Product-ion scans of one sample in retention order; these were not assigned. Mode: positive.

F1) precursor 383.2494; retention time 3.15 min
323.226/100.0
341.237/35.4
359.248/2.4

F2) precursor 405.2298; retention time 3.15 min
323.226/77.7
327.294/1.6
341.239/35.1
345.217/16.3
359.248/2.0
363.239/2.3
364.256/5.0
405.230/100.0

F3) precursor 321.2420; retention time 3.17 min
149.026/0.8
303.900/4.1
321.240/100.0

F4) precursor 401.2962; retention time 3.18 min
184.072/9.9
229.036/11.1
248.243/8.6
311.298/12.9
312.300/35.6
323.224/33.6
341.094/46.6
364.863/10.5
365.323/7.0
401.302/100.0

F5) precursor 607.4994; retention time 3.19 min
301.141/42.7
323.226/100.0
329.243/27.4
341.235/36.6
419.271/5.2
547.188/6.0
547.256/7.5
547.380/23.9
589.477/4.7
607.494/99.5

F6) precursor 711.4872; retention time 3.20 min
329.242/7.3
366.116/2.0
367.281/100.0
651.541/10.4
711.482/56.5

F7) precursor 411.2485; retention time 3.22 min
104.992/2.5
329.243/73.9
333.295/2.3
351.309/100.0
367.279/2.6
411.247/63.5

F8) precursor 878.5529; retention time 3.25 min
177.088/0.7
184.072/1.1
679.491/2.5
695.488/10.7
803.495/1.0
819.478/23.1
860.565/0.5
860.597/0.9
862.559/1.2
878.551/100.0

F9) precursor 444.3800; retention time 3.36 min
59.061/28.8
310.218/10.3
311.296/17.0
323.225/29.6
324.229/100.0
341.236/10.3
342.241/32.2
384.250/16.6
402.261/9.7
444.381/39.4

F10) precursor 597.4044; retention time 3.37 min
219.173/100.0
580.373/4.4
597.403/54.4

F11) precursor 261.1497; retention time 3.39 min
98.975/100.0
99.979/28.9
140.002/31.0
141.003/27.2
158.994/12.7
159.033/27.5
159.998/10.7
160.036/28.0
177.041/14.1
201.063/11.8

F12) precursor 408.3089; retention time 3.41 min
89.061/11.8
149.023/57.8
195.122/59.2
221.176/31.6
250.178/41.3
266.172/14.0
362.305/15.4
391.285/44.9
391.342/46.6
408.314/100.0

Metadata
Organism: Ovis aries
Run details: treatment: gestational BPA; material: plasma; dose: medium
Study: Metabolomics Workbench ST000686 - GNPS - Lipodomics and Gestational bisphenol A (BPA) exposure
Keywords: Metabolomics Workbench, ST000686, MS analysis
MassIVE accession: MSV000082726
